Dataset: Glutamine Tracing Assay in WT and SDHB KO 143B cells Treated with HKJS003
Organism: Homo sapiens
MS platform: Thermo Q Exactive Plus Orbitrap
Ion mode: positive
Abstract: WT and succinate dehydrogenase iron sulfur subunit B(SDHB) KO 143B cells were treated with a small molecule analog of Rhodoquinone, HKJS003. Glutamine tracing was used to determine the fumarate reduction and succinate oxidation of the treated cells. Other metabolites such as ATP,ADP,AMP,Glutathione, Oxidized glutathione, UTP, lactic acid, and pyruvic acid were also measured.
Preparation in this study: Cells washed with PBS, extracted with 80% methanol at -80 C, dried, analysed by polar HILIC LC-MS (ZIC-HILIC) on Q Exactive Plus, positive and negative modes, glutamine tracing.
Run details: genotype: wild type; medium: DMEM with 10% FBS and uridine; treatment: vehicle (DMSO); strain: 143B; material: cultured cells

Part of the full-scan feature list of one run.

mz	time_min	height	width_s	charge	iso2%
567.063	9.97	1.6e5	12	-	-
88.040	9.97	9.6e4	16	-	-
190.108	9.97	8.6e4	92	-	-
725.927	9.97	7.7e4	14	-	-
214.099	9.97	6.4e4	29	-	-
137.059	9.97	5.7e4	33	-	-
192.062	9.97	5.5e4	22	-	-
241.155	9.97	5.2e4	12	-	-
211.169	9.97	4.9e4	17	-	-
132.056	9.97	4.4e4	24	-	-
186.016	10.00	3.1e5	13	-	-
589.045	10.00	2.9e5	16	1	-
205.155	10.00	2.0e5	20	-	-
450.067	10.00	1.7e5	13	-	-
97.029	10.00	1.5e5	13	-	-
187.013	10.00	6.5e4	9	-	-
239.164	10.00	6.5e4	13	-	-
145.142	10.00	5.9e4	65	-	-
547.000	10.00	5.7e4	12	-	-
314.269	10.00	5.4e4	22	-	-
262.051	10.00	5.0e4	20	-	-
194.154	10.00	4.6e4	27	-	-
205.086	10.00	4.6e4	10	-	-
104.111	10.02	1.1e5	17	-	-
104.111	10.02	7.9e4	19	-	-
130.168	10.02	6.2e4	25	-	-
191.129	10.02	5.5e4	35	-	-
122.085	10.02	4.6e4	16	-	-
191.066	10.04	2.1e5	13	-	-
426.991	10.04	1.2e5	14	-	-
222.116	10.04	8.7e4	53	-	-
134.045	10.04	6.4e4	9	-	-
134.097	10.04	5.8e4	33	-	-
157.086	10.04	5.6e4	14	-	-
127.123	10.04	4.9e4	22	-	-
391.284	10.04	4.7e4	7	-	-
193.123	10.04	4.6e4	13	-	-
186.185	10.04	4.2e4	17	-	-
126.078	10.04	4.2e4	43	-	-
151.112	10.04	3.6e4	14	-	-
